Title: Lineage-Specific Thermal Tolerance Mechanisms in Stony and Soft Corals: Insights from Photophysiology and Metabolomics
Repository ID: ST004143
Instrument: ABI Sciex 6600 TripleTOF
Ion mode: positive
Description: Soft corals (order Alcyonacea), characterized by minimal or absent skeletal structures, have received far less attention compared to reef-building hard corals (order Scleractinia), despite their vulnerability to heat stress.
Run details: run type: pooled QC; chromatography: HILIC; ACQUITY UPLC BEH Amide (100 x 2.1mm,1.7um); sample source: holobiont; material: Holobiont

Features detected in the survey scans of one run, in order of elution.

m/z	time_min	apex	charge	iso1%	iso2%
313.273	2.29	1.2e6	-	-	-
75.621	2.29	1.2e6	-	-	-
726.567	2.30	9.0e6	1	63	-
706.561	2.30	6.8e6	1	37	-
454.364	2.30	5.8e6	-	-	-
520.364	2.30	5.3e6	1	42	-
74.060	2.30	4.3e6	-	-	-
97.067	2.30	4.3e6	-	-	-
900.550	2.30	4.1e6	-	-	-
194.081	2.30	3.8e6	-	-	-
74.287	2.30	3.5e6	-	-	-
721.617	2.30	1.9e6	-	-	-
671.592	2.30	1.6e6	-	-	-
182.190	2.30	1.5e6	-	-	-
74.399	2.30	1.5e6	-	-	-
687.538	2.30	1.3e6	-	-	-
75.956	2.30	1.1e6	-	-	-
572.245	2.30	1.1e6	-	-	-
708.576	2.31	8.0e6	1	42	-
710.592	2.31	6.8e6	1	49	17
712.551	2.31	4.7e6	1	53	-
427.353	2.31	4.5e6	-	-	-
72.730	2.31	4.4e6	-	-	-
704.545	2.31	3.4e6	-	-	-
259.129	2.31	3.0e6	-	-	-
362.326	2.31	1.7e6	-	-	-
97.068	2.32	9.0e6	-	-	-
390.275	2.32	4.4e6	-	-	-
88.625	2.32	4.3e6	-	-	-
96.955	2.32	3.6e6	-	-	-
888.597	2.32	3.1e6	-	-	-
97.179	2.32	2.7e6	-	-	-
284.295	2.32	1.9e6	-	-	-
688.492	2.32	1.7e6	-	-	-
140.034	2.32	1.4e6	-	-	-
636.521	2.33	1.3e7	1	48	-
910.712	2.33	1.0e7	1	63	24
498.380	2.33	7.7e6	1	37	-
682.562	2.33	5.9e6	-	-	-
830.571	2.33	2.7e6	1	51	-
72.506	2.33	2.0e6	-	-	-
778.652	2.33	1.5e6	-	-	-
242.284	2.33	1.4e6	-	-	-
698.535	2.34	9.3e6	1	51	-
474.379	2.34	7.0e6	1	40	-
108.056	2.34	6.5e6	-	-	-
302.305	2.34	6.3e6	1	25	-
684.573	2.34	5.3e6	1	34	-
86.956	2.34	3.5e6	-	-	-
850.668	2.34	1.9e6	-	-	-
696.520	2.34	1.7e6	-	-	-
72.617	2.34	9.9e5	-	-	-
810.638	2.35	1.5e7	1	59	-
824.652	2.35	5.5e6	1	50	-
472.363	2.35	4.0e6	-	-	-
807.609	2.35	3.3e6	2	111	-
684.520	2.35	2.3e6	-	-	-
643.560	2.35	2.0e6	-	-	-
736.571	2.35	1.8e6	-	-	-
71.284	2.35	1.6e6	-	-	-
672.520	2.35	1.5e6	-	-	-
230.110	2.35	1.1e6	-	-	-
88.512	2.36	6.3e6	-	-	-
804.584	2.36	5.8e6	1	52	-
88.737	2.36	4.8e6	-	-	-
792.588	2.36	4.8e6	-	-	-
656.544	2.36	4.7e6	1	54	-
834.576	2.36	3.5e6	1	47	-
838.623	2.36	2.4e6	-	-	-
392.292	2.36	1.9e6	-	-	-
88.290	2.36	1.8e6	-	-	-
759.529	2.36	1.7e6	-	-	-
201.113	2.36	1.3e6	-	-	-
824.602	2.37	1.2e7	1	55	-
86.957	2.37	8.4e6	-	-	-
494.348	2.37	7.3e6	1	26	-
826.619	2.37	7.1e6	-	-	-
806.567	2.37	6.5e6	1	40	-
793.590	2.37	4.5e6	-	-	-
87.068	2.37	3.6e6	-	-	-
738.542	2.37	2.9e6	-	-	-
361.274	2.37	2.3e6	-	-	-
878.612	2.37	1.6e6	-	-	-
464.384	2.37	1.5e6	-	-	-
763.627	2.37	1.2e6	-	-	-
482.395	2.38	1.4e7	1	27	-
808.622	2.38	1.2e7	1	42	-
628.542	2.38	1.1e7	1	19	-
790.572	2.38	1.0e7	1	43	-
85.399	2.38	1.0e7	-	-	-
780.589	2.38	9.2e6	1	50	-
455.384	2.38	7.5e6	-	-	-
89.179	2.38	7.0e6	-	-	-
814.624	2.38	6.5e6	-	-	-
160.112	2.38	5.9e6	-	-	-
808.580	2.38	4.8e6	1	33	-
85.511	2.38	4.3e6	-	-	-
904.591	2.38	3.8e6	1	72	-
783.573	2.38	3.2e6	-	-	-
611.540	2.38	3.1e6	-	-	-
437.373	2.38	1.3e6	-	-	-
505.448	2.40	4.0e6	-	-	-
799.592	2.40	3.1e6	-	-	-
625.344	2.40	2.9e6	1	59	-
790.617	2.40	2.2e6	-	-	-
200.153	2.40	1.7e6	-	-	-
739.627	2.40	1.7e6	-	-	-
122.081	2.40	9.8e5	-	-	-
88.954	2.41	9.9e6	-	-	-
786.589	2.41	7.9e6	1	50	30
816.597	2.41	7.6e6	1	56	-
576.389	2.41	5.4e6	-	-	-
780.551	2.41	3.0e6	1	55	-
613.554	2.41	1.6e6	-	-	-
776.601	2.42	1.5e7	1	45	-
826.594	2.42	1.2e7	1	49	-
286.310	2.42	8.7e6	-	-	-
446.347	2.42	8.6e6	1	29	-
468.380	2.42	4.6e6	-	-	-
636.497	2.42	3.6e6	1	54	-
754.569	2.42	3.3e6	-	-	-
441.368	2.42	2.5e6	-	-	-
88.112	2.42	2.1e6	-	-	-
142.159	2.42	1.7e6	-	-	-
611.508	2.42	1.7e6	-	-	-
185.082	2.42	1.1e6	-	-	-
351.300	2.43	6.6e6	-	-	-
389.192	2.43	2.7e6	-	-	-
746.557	2.43	2.0e6	-	-	-
132.102	2.43	1.3e6	-	-	-
460.363	2.43	1.2e6	-	-	-
427.353	2.44	1.5e7	1	27	-
760.583	2.44	1.1e7	1	42	-
844.603	2.44	1.0e7	1	55	19
814.589	2.44	4.9e6	-	-	-
782.568	2.44	4.5e6	-	-	-
766.537	2.44	2.5e6	-	-	-
744.582	2.44	2.4e6	-	-	-
888.597	2.44	1.6e6	-	-	-
140.082	2.44	1.5e6	-	-	-
832.593	2.45	1.5e7	1	52	29
156.150	2.45	1.1e7	-	-	-
758.568	2.45	7.9e6	1	48	-
748.570	2.45	5.6e6	-	-	-
738.660	2.45	5.0e6	1	56	-
388.296	2.45	3.5e6	-	-	-
756.552	2.45	2.8e6	-	-	-
409.342	2.45	2.6e6	-	-	-
464.337	2.45	1.4e6	-	-	-
258.279	2.46	1.2e7	-	-	-
760.644	2.46	1.2e7	1	48	14
750.588	2.46	4.6e6	-	-	-
533.198	2.46	3.8e6	-	-	-
472.193	2.46	3.5e6	-	-	-
447.161	2.46	3.0e6	-	-	-
256.263	2.46	2.5e6	-	-	-
558.229	2.46	2.2e6	-	-	-
753.606	2.46	2.1e6	-	-	-
276.108	2.46	1.5e6	-	-	-
746.630	2.47	8.1e6	1	49	-
440.348	2.47	4.0e6	-	-	-
786.660	2.47	3.8e6	1	49	-
806.629	2.47	3.6e6	-	-	-
297.185	2.47	3.5e6	-	-	-
772.645	2.47	1.7e6	-	-	-
279.098	2.47	1.7e6	-	-	-
864.570	2.47	1.7e6	-	-	-
375.176	2.47	1.7e6	-	-	-
565.262	2.47	1.5e6	-	-	-
159.067	2.47	1.4e6	-	-	-
81.402	2.47	1.2e6	-	-	-
300.290	2.48	1.2e7	-	-	-
448.342	2.48	9.3e6	1	28	-
744.616	2.48	9.2e6	1	55	-
756.614	2.48	8.7e6	1	71	-
675.267	2.48	7.4e6	1	64	-
356.144	2.48	7.2e6	-	-	-
672.261	2.48	4.3e6	-	-	-
784.649	2.48	3.3e6	1	75	-
892.631	2.48	3.2e6	1	69	-
522.208	2.48	2.5e6	-	-	-
437.153	2.48	2.5e6	-	-	-
658.246	2.48	2.4e6	-	-	-
128.143	2.48	2.4e6	-	-	-
242.284	2.48	2.3e6	-	-	-
512.187	2.48	1.7e6	-	-	-
562.201	2.48	1.7e6	-	-	-
770.632	2.48	1.5e6	-	-	-
155.081	2.48	1.4e6	-	-	-
151.098	2.48	1.4e6	-	-	-
81.178	2.48	1.1e6	-	-	-
778.596	2.49	1.0e7	1	48	-
780.618	2.49	7.2e6	1	47	-
754.597	2.49	7.2e6	1	49	-
74.287	2.49	4.6e6	-	-	-
78.287	2.49	3.8e6	-	-	-
784.583	2.49	3.7e6	1	53	-
446.326	2.49	2.3e6	-	-	-
116.071	2.49	1.8e6	-	-	-
78.399	2.49	1.5e6	-	-	-
